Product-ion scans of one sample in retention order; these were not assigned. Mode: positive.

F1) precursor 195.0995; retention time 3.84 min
BEGIN PEAKS
135.0398=20
139.0729=12
152.9744=19
170.9742=14
195.0961=100
END PEAKS

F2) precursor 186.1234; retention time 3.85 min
BEGIN PEAKS
79.0212=10
93.0390=8
117.0722=18
128.0924=18
145.1040=26
146.1041=12
163.1124=100
164.1141=11
181.1237=22
182.1236=10
183.1320=8
END PEAKS

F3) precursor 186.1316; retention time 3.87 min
BEGIN PEAKS
95.0169=6
101.0402=5
128.1024=4
129.0895=4
145.1043=16
146.1067=5
149.0995=4
163.1138=100
164.1164=7
165.1194=5
181.1242=31
181.9546=5
182.1191=4
186.1325=53
END PEAKS

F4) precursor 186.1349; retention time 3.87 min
BEGIN PEAKS
75.0235=3
79.0207=6
83.0837=4
93.0300=3
102.9725=3
128.0910=4
135.0832=4
139.0724=5
145.1028=5
163.1143=100
164.1139=8
181.1254=45
182.1294=4
186.1310=57
END PEAKS

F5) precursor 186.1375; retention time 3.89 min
BEGIN PEAKS
79.0231=5
93.0323=4
95.0176=6
99.0585=4
103.0602=3
127.0956=8
135.9943=4
145.1079=15
148.1122=4
163.1156=100
164.1185=7
169.0841=5
181.1261=18
182.1308=5
END PEAKS

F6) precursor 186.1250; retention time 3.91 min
BEGIN PEAKS
126.0555=5
145.1048=15
146.1069=4
163.1144=100
163.9661=3
164.1139=11
167.1127=4
179.9778=3
181.1258=26
182.1228=4
END PEAKS

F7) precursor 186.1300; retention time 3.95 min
BEGIN PEAKS
79.0214=3
127.0923=11
145.1064=14
146.0589=3
163.1139=100
164.1126=5
181.1239=36
186.1308=39
END PEAKS

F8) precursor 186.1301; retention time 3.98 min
BEGIN PEAKS
79.0227=5
98.9844=3
99.0641=7
105.0459=3
127.0944=4
145.1046=12
163.1145=100
164.1133=4
165.1167=7
177.0191=8
181.1246=19
181.9464=4
182.1284=8
186.1294=71
END PEAKS

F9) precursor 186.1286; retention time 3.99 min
BEGIN PEAKS
79.0229=6
97.9887=4
99.0636=8
117.0722=5
128.0935=5
135.0922=4
145.1048=6
163.1135=100
164.1135=13
167.1056=5
181.1250=8
182.1268=10
183.1277=3
186.1297=72
END PEAKS

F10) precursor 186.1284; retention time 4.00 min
BEGIN PEAKS
79.0191=5
113.0237=5
128.0981=5
139.0759=7
145.1048=22
151.0778=6
152.1168=5
163.1152=99
164.1139=15
167.1022=5
168.1144=5
181.1239=28
182.1324=9
186.1308=100
END PEAKS

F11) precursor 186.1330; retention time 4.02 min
BEGIN PEAKS
87.0275=4
99.0600=7
117.0749=4
127.0944=11
145.1082=10
163.1146=100
164.1203=10
181.1249=23
186.1311=70
END PEAKS

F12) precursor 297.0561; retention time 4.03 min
BEGIN PEAKS
109.0723=25
141.0849=12
155.1032=12
158.9847=23
172.9870=11
179.0088=10
223.0054=4
255.0094=7
281.1330=8
281.1902=9
295.1650=16
297.0523=100
END PEAKS

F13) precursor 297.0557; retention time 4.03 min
BEGIN PEAKS
150.0260=8
176.0368=18
191.1063=6
193.1216=7
198.0405=7
205.0864=5
234.9207=7
238.0522=7
257.0001=10
257.2468=11
278.2617=8
281.1703=7
281.2954=7
297.0520=100
END PEAKS

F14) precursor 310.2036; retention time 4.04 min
BEGIN PEAKS
109.0252=90
128.1075=48
165.0956=66
179.0699=76
193.0432=59
195.1437=46
208.1423=100
211.0941=54
221.1862=47
223.0702=61
232.0892=45
251.1195=66
291.1593=78
291.1895=57
END PEAKS

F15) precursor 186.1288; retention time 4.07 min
BEGIN PEAKS
93.0371=4
99.0566=4
107.0526=5
127.0906=12
139.0805=4
145.1023=14
146.1052=6
161.0930=5
163.1135=100
164.1162=13
167.1449=4
181.1232=56
184.0075=4
186.1313=73
END PEAKS

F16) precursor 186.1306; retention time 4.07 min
BEGIN PEAKS
79.0248=5
95.0221=4
100.0677=5
107.0590=4
127.0955=10
145.1089=10
146.1061=4
153.0944=4
163.1142=100
164.1172=17
167.1051=4
181.1253=32
182.1258=8
186.1312=71
END PEAKS

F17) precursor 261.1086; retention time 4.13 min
BEGIN PEAKS
169.0827=6
205.0416=5
238.0488=5
259.2416=9
261.1121=100
END PEAKS

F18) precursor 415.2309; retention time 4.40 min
BEGIN PEAKS
97.1036=100
189.1174=61
212.1539=93
228.1281=62
237.0533=65
249.1050=71
249.1870=60
310.2819=51
377.1292=56
385.1244=65
395.0520=63
395.2278=65
397.1944=50
413.2717=70
END PEAKS

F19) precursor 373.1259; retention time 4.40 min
BEGIN PEAKS
100.1169=20
101.0593=17
140.9954=17
147.1189=14
161.1047=14
205.0532=11
229.1447=10
247.9314=13
254.0629=13
263.2049=10
329.0972=9
343.0762=39
344.0826=19
373.1234=100
END PEAKS

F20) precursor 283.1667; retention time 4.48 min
BEGIN PEAKS
107.0483=57
189.1250=100
240.2618=34
241.1078=19
243.2298=21
260.1158=45
260.1454=9
266.2058=18
END PEAKS

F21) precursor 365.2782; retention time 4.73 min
BEGIN PEAKS
152.1028=10
240.2326=22
244.0941=21
263.2218=19
291.1914=20
307.2623=22
331.1904=14
341.2191=14
345.0876=14
349.2567=11
363.2166=13
365.2736=100
END PEAKS

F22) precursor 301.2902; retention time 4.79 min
BEGIN PEAKS
240.2321=100
241.2374=13
END PEAKS

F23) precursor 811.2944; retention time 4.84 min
BEGIN PEAKS
395.0705=4
409.1617=100
410.1651=17
425.1329=25
426.1419=5
END PEAKS

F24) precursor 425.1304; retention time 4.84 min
BEGIN PEAKS
111.0784=37
183.0652=42
264.8429=71
290.1288=45
349.2191=100
349.6879=23
359.1509=31
367.1166=34
385.9252=42
387.0395=35
395.0744=99
399.0085=42
421.3135=28
423.0374=64
END PEAKS

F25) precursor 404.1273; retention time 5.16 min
BEGIN PEAKS
172.0438=9
210.0649=6
216.0596=6
249.1118=7
267.1214=26
301.0815=5
311.0436=6
328.0645=13
329.0821=13
344.1025=25
359.2415=6
372.0970=100
373.1000=8
374.0996=8
END PEAKS

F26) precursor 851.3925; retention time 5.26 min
BEGIN PEAKS
120.0867=6
289.1865=4
292.0303=4
299.9219=5
320.9187=4
437.1913=100
438.1959=25
543.9520=5
563.9828=5
675.9798=7
807.9957=42
808.9974=8
849.4668=5
851.3998=5
END PEAKS

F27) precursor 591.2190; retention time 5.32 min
BEGIN PEAKS
137.0565=62
151.0718=19
175.0727=30
189.0872=26
203.1018=33
205.0547=28
247.0566=100
248.0663=45
271.1030=25
325.1394=35
327.1523=25
467.1701=20
542.3132=22
555.3160=22
END PEAKS

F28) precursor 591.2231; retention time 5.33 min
BEGIN PEAKS
99.0430=12
137.0578=16
161.0609=26
189.0928=12
201.0500=15
203.1040=15
205.0473=22
221.1212=12
247.0574=100
248.0659=11
295.1286=12
327.1559=13
491.1521=11
591.2244=25
END PEAKS

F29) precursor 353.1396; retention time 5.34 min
BEGIN PEAKS
103.0767=16
121.1009=20
123.1183=17
162.1303=13
169.1931=15
191.0718=21
209.0391=21
209.1391=15
257.1489=13
279.1978=21
292.1886=15
331.3021=18
351.2971=14
353.1387=100
END PEAKS

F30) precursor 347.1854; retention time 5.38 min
BEGIN PEAKS
135.0881=10
154.9288=20
240.2686=9
265.0918=10
313.2385=16
327.2324=9
331.2638=4
345.2048=13
347.1844=100
END PEAKS

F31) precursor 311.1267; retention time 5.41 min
BEGIN PEAKS
99.0807=12
139.1077=8
142.9384=9
164.0813=9
173.0956=12
191.1516=16
253.1928=7
283.1133=2
293.0649=10
293.1754=7
309.1339=8
309.2147=13
311.1259=100
END PEAKS

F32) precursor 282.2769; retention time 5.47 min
BEGIN PEAKS
123.1116=19
221.1140=8
253.2659=6
264.1264=8
264.2696=18
266.7091=3
267.0075=8
282.2746=100
END PEAKS

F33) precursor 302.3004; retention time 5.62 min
BEGIN PEAKS
96.0883=6
111.1162=29
183.0968=29
184.0684=21
197.0921=21
212.2381=32
212.9945=22
251.2009=22
266.2924=20
267.2139=18
267.2821=18
284.2922=100
285.3048=41
300.3278=16
END PEAKS

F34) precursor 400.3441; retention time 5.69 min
BEGIN PEAKS
83.0843=17
171.0066=16
197.1163=12
215.1811=12
243.0923=8
274.1263=7
281.1734=19
281.2451=100
281.9535=5
285.1266=11
296.2920=39
297.2954=12
317.2672=14
355.1390=10
END PEAKS

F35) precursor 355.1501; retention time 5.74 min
BEGIN PEAKS
111.0469=10
123.0418=7
129.0736=9
141.1252=7
163.1453=8
177.1641=10
226.1332=7
282.1333=8
313.1858=11
331.1754=7
331.1990=29
331.2992=15
353.2810=8
355.1496=100
END PEAKS

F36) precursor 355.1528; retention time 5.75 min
BEGIN PEAKS
91.0533=8
119.0521=11
123.0369=8
160.9449=7
167.1094=9
255.1804=8
308.2894=8
313.1795=7
319.2617=8
331.1933=9
331.2990=17
332.3268=16
335.2771=9
355.1512=100
END PEAKS

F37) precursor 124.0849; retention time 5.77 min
BEGIN PEAKS
92.0182=19
124.0845=100
END PEAKS

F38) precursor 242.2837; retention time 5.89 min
BEGIN PEAKS
109.0997=8
168.9438=10
181.1008=8
183.1826=13
201.1885=9
242.2869=100
END PEAKS

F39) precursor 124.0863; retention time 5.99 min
BEGIN PEAKS
83.0627=21
113.9612=20
124.0862=100
END PEAKS

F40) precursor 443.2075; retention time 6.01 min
BEGIN PEAKS
101.0568=14
199.1053=8
211.1068=5
235.1441=6
245.0671=9
257.2104=7
338.2933=5
338.8831=2
418.2042=8
440.3414=9
441.2075=4
441.3186=7
443.2058=100
END PEAKS

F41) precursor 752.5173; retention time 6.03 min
BEGIN PEAKS
133.0877=15
175.1008=8
216.9601=10
233.1879=10
277.2142=19
278.2206=11
335.1809=7
341.2673=7
402.3834=6
733.3951=8
735.4879=17
736.4730=9
749.4063=12
752.5162=100
END PEAKS

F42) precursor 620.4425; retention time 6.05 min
BEGIN PEAKS
233.1923=24
245.9355=24
254.9310=18
289.9403=21
309.9475=19
329.9583=36
331.9509=32
393.9764=44
413.9810=35
415.9712=21
455.9822=22
477.9929=53
540.0081=71
620.4420=100
END PEAKS

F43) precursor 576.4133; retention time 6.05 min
BEGIN PEAKS
133.0825=12
233.1936=24
253.1254=9
259.2005=12
277.2047=18
278.2107=12
278.2329=16
302.9734=14
372.1656=12
447.2530=9
523.2387=10
559.3773=28
560.3712=9
576.4109=100
END PEAKS

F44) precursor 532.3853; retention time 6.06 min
BEGIN PEAKS
89.0616=9
133.0839=28
165.0910=16
177.1203=14
193.1217=18
233.1883=32
234.1969=11
259.1634=9
263.2331=9
277.2266=13
371.2016=11
404.2427=8
515.3500=35
532.3843=100
END PEAKS

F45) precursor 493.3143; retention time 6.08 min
BEGIN PEAKS
150.0532=2
169.1024=6
200.1174=4
263.0901=3
316.2198=3
359.1615=4
391.2150=3
424.1732=3
453.2061=3
472.3344=3
481.2142=5
490.3376=3
491.2148=3
493.3136=100
END PEAKS

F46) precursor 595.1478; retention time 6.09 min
BEGIN PEAKS
101.0583=8
143.1133=6
193.0485=17
324.1418=7
341.0695=13
385.0939=26
386.0922=16
396.2543=6
557.2752=8
577.1329=100
578.1387=27
579.1381=7
580.1370=15
593.3573=11
END PEAKS

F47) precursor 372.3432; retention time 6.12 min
BEGIN PEAKS
190.9473=6
283.2611=100
284.2762=8
285.2702=7
336.3376=8
337.2777=6
353.2711=4
370.3265=6
372.3467=93
END PEAKS

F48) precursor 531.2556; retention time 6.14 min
BEGIN PEAKS
148.1135=12
165.0953=11
172.1851=11
173.0775=13
181.0598=11
201.1526=9
203.1026=10
239.0819=9
301.0835=9
411.2922=17
412.3048=9
451.3571=9
529.3528=17
531.2510=100
END PEAKS

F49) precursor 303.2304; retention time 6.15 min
BEGIN PEAKS
157.1097=22
159.1210=19
161.1302=23
165.0912=32
193.1219=19
202.1688=24
233.1462=21
240.2320=36
241.1889=18
255.1716=32
274.9746=19
275.1940=19
286.2302=27
303.2281=100
END PEAKS

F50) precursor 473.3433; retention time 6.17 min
BEGIN PEAKS
183.1345=17
195.1266=19
199.0039=15
241.1263=12
247.1304=8
265.1367=9
327.2565=8
369.1925=9
435.0105=12
435.3417=18
455.3467=10
456.4144=14
471.3337=12
473.3398=100
END PEAKS

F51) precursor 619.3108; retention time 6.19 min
BEGIN PEAKS
224.9110=2
245.9397=2
246.9247=3
269.9350=2
289.9401=2
352.9434=2
393.9714=3
475.9967=3
477.9846=4
499.3564=4
500.3692=3
540.0001=6
558.0147=2
619.3073=100
END PEAKS

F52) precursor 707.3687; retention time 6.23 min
BEGIN PEAKS
177.0965=3
191.1429=2
251.1921=3
307.2464=2
309.1379=3
333.1422=2
418.1445=2
469.9692=2
543.3981=2
587.4048=6
588.4097=3
605.4296=3
627.4037=2
707.3624=100
END PEAKS

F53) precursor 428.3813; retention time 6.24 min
BEGIN PEAKS
309.2784=100
310.2849=27
311.2852=4
END PEAKS

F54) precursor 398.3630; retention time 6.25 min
BEGIN PEAKS
199.1558=6
228.1118=8
249.1359=6
275.1409=5
296.3017=15
301.1413=7
309.2754=90
310.2883=20
319.9192=6
340.1939=6
350.8569=7
378.2976=7
381.3138=7
398.3683=100
END PEAKS

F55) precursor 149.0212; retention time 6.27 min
BEGIN PEAKS
149.0241=100
149.0836=18
END PEAKS

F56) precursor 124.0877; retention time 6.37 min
BEGIN PEAKS
124.0367=55
124.0872=100
124.3248=2
124.5002=3
END PEAKS

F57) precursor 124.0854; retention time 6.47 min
BEGIN PEAKS
123.0947=2
123.1171=5
124.0371=28
124.0545=9
124.0874=100
END PEAKS

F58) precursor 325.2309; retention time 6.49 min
BEGIN PEAKS
111.1155=26
157.0317=28
161.1277=31
189.1296=27
240.1141=21
308.2149=26
309.2297=18
323.2146=27
325.2301=100
END PEAKS

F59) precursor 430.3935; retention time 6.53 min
BEGIN PEAKS
311.2941=100
312.2990=29
313.3059=3
325.3356=5
430.3879=80
END PEAKS

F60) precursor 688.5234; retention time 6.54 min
BEGIN PEAKS
89.0575=4
133.0878=13
161.1104=4
175.0946=5
178.1126=4
267.1835=4
278.1735=4
283.1801=4
387.2552=4
505.3590=5
572.3627=4
671.4808=13
672.5007=5
688.5282=100
END PEAKS

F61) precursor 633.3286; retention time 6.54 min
BEGIN PEAKS
83.0834=10
97.0668=10
123.1163=7
161.1145=6
235.2036=6
237.1639=6
239.0878=9
243.1140=6
305.1940=6
323.1914=6
513.3756=22
514.3831=6
534.5560=8
633.3251=100
END PEAKS

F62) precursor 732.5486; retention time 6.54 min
BEGIN PEAKS
85.1067=9
133.0900=9
179.1362=11
243.1426=7
283.1746=12
313.2049=13
416.2341=9
429.1875=8
446.2429=9
485.3078=8
627.2511=8
669.0676=9
730.4263=8
732.5541=100
END PEAKS

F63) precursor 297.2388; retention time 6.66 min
BEGIN PEAKS
125.0965=7
163.1430=9
168.0706=11
177.1647=10
187.1462=9
191.0947=9
198.8848=6
239.2326=5
261.1886=5
267.2686=9
280.2125=8
281.2467=6
295.2462=7
297.2429=100
END PEAKS

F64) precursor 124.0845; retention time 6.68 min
BEGIN PEAKS
123.0797=10
124.0392=19
124.0860=100
124.3271=2
END PEAKS

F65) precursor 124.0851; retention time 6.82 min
BEGIN PEAKS
123.0679=5
123.0911=1
124.0354=21
124.0865=100
END PEAKS

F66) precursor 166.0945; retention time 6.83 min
BEGIN PEAKS
107.0548=7
120.0839=12
125.0714=5
151.0961=6
166.0984=100
END PEAKS

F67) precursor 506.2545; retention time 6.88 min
BEGIN PEAKS
103.0536=10
105.0718=100
121.0610=6
161.1422=9
229.0905=6
239.1570=6
240.2371=6
249.1093=25
250.1199=7
369.1642=21
371.1732=8
455.3569=6
489.2340=26
490.2234=15
END PEAKS

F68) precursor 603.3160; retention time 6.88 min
BEGIN PEAKS
99.0458=3
117.0876=3
195.0558=3
239.0851=7
258.1735=4
291.2045=3
319.1974=3
328.2003=3
476.3114=3
483.3642=6
523.3426=4
523.4236=5
601.3843=3
603.3163=100
END PEAKS

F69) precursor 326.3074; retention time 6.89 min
BEGIN PEAKS
97.1009=19
124.1137=20
137.0556=33
153.0911=23
179.1476=21
187.1479=28
221.2327=31
265.2471=24
285.2762=18
307.2603=100
309.2760=38
310.2834=21
END PEAKS

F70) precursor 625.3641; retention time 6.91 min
BEGIN PEAKS
252.9321=7
287.9496=6
289.9380=5
332.9500=5
393.9693=6
421.3369=5
477.9886=13
540.0001=5
545.4008=100
546.4057=34
547.3890=7
547.4254=11
622.0250=47
623.0274=65
END PEAKS

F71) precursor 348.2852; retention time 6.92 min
BEGIN PEAKS
165.0518=15
202.1587=16
228.1436=16
311.2860=12
314.7267=7
348.2809=100
END PEAKS

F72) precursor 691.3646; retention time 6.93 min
BEGIN PEAKS
193.1246=1
219.1277=1
239.0843=3
243.1193=1
265.1033=2
283.1843=1
307.1460=1
571.4203=8
572.4128=4
573.4333=3
589.4298=3
611.4778=3
688.3828=2
691.3657=100
END PEAKS

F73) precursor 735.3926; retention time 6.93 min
BEGIN PEAKS
105.0709=3
110.0673=2
141.0909=2
187.1098=2
281.1865=3
287.1544=3
353.0791=3
367.2837=3
527.4028=2
615.4476=17
616.4401=3
634.4742=6
733.4120=2
735.3925=100
END PEAKS

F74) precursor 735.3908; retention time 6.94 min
BEGIN PEAKS
111.1174=1
133.0880=1
177.1109=2
265.1655=3
425.2881=1
523.4159=2
615.4417=9
616.4568=4
633.4539=4
634.4616=3
655.5175=4
733.3818=1
733.4303=3
735.3920=100
END PEAKS

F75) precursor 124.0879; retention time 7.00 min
BEGIN PEAKS
123.0898=4
123.8999=1
124.0377=31
124.0631=4
124.0870=100
END PEAKS

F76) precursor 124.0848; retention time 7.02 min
BEGIN PEAKS
123.0928=6
124.0387=15
124.0872=100
END PEAKS

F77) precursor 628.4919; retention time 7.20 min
BEGIN PEAKS
133.0847=40
177.1079=16
197.2180=19
199.0314=15
213.1696=19
219.1377=15
283.2641=27
401.2663=15
471.3134=18
507.3451=19
611.4825=34
612.4820=35
625.0200=27
628.4993=100
END PEAKS

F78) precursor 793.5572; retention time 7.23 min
BEGIN PEAKS
95.0460=2
177.1270=4
184.0749=7
225.1105=5
236.2096=2
311.2839=2
312.3095=2
349.2630=3
480.3478=3
553.3824=2
790.3705=3
790.4827=2
791.4974=3
793.5637=100
END PEAKS

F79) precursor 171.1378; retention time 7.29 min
BEGIN PEAKS
170.1169=16
171.0635=14
171.0812=10
171.1358=100
END PEAKS

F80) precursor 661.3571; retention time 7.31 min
BEGIN PEAKS
95.0484=3
103.0825=2
109.1001=2
140.0732=2
213.2270=2
233.1759=2
239.0833=2
265.1063=2
299.2936=3
353.1499=3
541.4067=10
581.4706=7
582.4681=4
661.3541=100
END PEAKS

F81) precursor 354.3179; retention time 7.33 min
BEGIN PEAKS
97.0452=7
99.0644=10
100.0642=8
117.0744=8
198.1912=9
296.1453=8
299.0974=6
312.9410=7
313.2949=24
331.3036=100
332.3059=20
339.2773=7
349.3112=7
354.3191=90
END PEAKS

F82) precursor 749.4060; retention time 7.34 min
BEGIN PEAKS
177.1106=4
311.1473=3
586.4433=2
605.5547=2
629.4681=4
630.4787=5
648.4782=5
649.4860=7
669.5015=5
678.4565=3
746.5655=4
747.4728=7
747.5766=2
749.4073=100
END PEAKS

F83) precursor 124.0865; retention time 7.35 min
BEGIN PEAKS
104.1373=2
124.0873=100
END PEAKS

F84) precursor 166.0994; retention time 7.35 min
BEGIN PEAKS
124.0855=32
166.0970=100
END PEAKS

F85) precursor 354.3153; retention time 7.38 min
BEGIN PEAKS
93.0369=5
95.0151=7
99.0612=9
113.0758=5
117.0737=5
121.0996=5
131.0870=13
149.0999=5
230.1429=5
313.2936=28
331.3013=100
332.3069=23
349.3156=16
354.3167=96
END PEAKS

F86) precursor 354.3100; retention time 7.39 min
BEGIN PEAKS
95.0161=11
95.0836=12
111.1100=11
117.0726=15
123.0672=10
131.0683=11
137.0774=10
217.1926=9
313.2917=20
314.2954=17
331.2994=100
332.3063=28
349.3237=10
352.3167=11
END PEAKS

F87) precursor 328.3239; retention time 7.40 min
BEGIN PEAKS
115.0351=5
207.1287=6
256.2612=6
282.1239=4
293.2785=2
310.3104=11
311.2847=4
328.3233=100
END PEAKS

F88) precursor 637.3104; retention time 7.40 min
BEGIN PEAKS
115.0797=13
153.1277=6
161.1304=8
165.1300=6
308.2279=6
337.0213=41
338.0321=7
393.0855=22
414.0631=6
525.1733=17
526.1766=6
581.2433=40
582.2433=20
637.3035=100
END PEAKS

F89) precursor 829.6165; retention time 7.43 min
BEGIN PEAKS
115.1089=21
117.0903=22
157.0983=9
173.1540=100
174.1597=26
231.1951=48
233.1769=18
243.2405=10
249.2053=10
273.2243=11
307.2491=27
337.2473=11
363.2150=18
653.4232=10
END PEAKS

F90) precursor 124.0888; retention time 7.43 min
BEGIN PEAKS
84.0557=8
124.0858=100
END PEAKS

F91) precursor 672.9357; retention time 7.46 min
BEGIN PEAKS
133.0866=27
177.1134=14
178.1160=6
221.1360=7
283.1706=6
313.3109=10
333.1866=6
377.2146=6
661.4413=7
661.9471=10
669.9588=27
670.4581=40
670.9595=29
672.9383=100
END PEAKS

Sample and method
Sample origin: Homo sapiens
MS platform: maXis
Preparation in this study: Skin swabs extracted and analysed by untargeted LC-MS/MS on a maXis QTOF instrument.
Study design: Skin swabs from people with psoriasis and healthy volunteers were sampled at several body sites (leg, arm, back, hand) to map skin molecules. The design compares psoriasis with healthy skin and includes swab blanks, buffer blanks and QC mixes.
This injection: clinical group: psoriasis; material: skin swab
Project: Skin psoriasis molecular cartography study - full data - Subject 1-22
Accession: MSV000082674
